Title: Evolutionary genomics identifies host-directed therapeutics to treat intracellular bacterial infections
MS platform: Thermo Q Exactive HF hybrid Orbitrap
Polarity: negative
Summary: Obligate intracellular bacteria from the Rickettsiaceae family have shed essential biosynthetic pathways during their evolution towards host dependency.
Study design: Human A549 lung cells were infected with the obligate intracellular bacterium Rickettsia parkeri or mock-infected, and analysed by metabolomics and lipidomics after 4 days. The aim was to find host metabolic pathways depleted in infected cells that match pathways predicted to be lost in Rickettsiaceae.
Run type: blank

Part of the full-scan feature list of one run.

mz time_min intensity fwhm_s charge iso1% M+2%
704.5563 4.74 7.0e4 6 - - -
742.3058 4.75 1.9e5 3 1 36 -
728.2899 4.75 1.6e5 3 - - -
301.7931 4.75 1.7e5 4 - - -
671.4672 4.75 7.2e4 11 - - -
789.5501 4.76 1.1e5 5 - - -
766.3153 4.76 1.1e5 2 - - -
676.5103 4.76 6.9e4 4 - - -
774.5309 4.76 1.9e5 4 1 41 -
718.2610 4.76 1.1e5 3 - - -
381.3738 4.76 1.0e5 10 - - -
788.5463 4.78 2.7e5 10 - - -
757.3159 4.78 1.8e5 4 1 37 -
722.2402 4.78 1.3e5 3 - - -
308.2678 4.78 9.8e4 18 - - -
416.0223 4.78 8.9e4 5 - - -
754.3379 4.78 8.3e4 3 - - -
251.2015 4.78 8.0e4 12 - - -
726.3109 4.78 2.6e5 4 1 43 -
782.3735 4.78 2.3e5 5 - - -
712.2947 4.78 2.0e5 3 - - -
768.3569 4.78 1.6e5 4 1 48 -
780.3577 4.78 1.4e5 5 - - -
438.2944 4.78 1.0e5 14 - - -
709.2950 4.78 9.4e4 2 - - -
448.9970 4.78 9.2e4 12 - - -
440.9980 4.78 9.0e4 7 - - -
352.9779 4.78 8.0e4 5 - - -
618.2877 4.78 7.9e4 2 - - -
763.3424 4.78 6.9e4 3 - - -
301.7890 4.79 2.1e5 4 - - -
773.3113 4.79 1.4e5 3 - - -
344.9791 4.79 1.0e5 7 - - -
379.1565 4.79 8.3e4 8 - - -
284.9904 4.79 7.4e4 7 - - -
689.5370 4.79 6.8e4 9 - - -
664.2738 4.80 2.2e5 4 - - -
727.2698 4.81 1.2e5 4 - - -
391.3039 4.81 8.1e4 3 - - -
305.0230 4.81 7.0e4 12 - - -
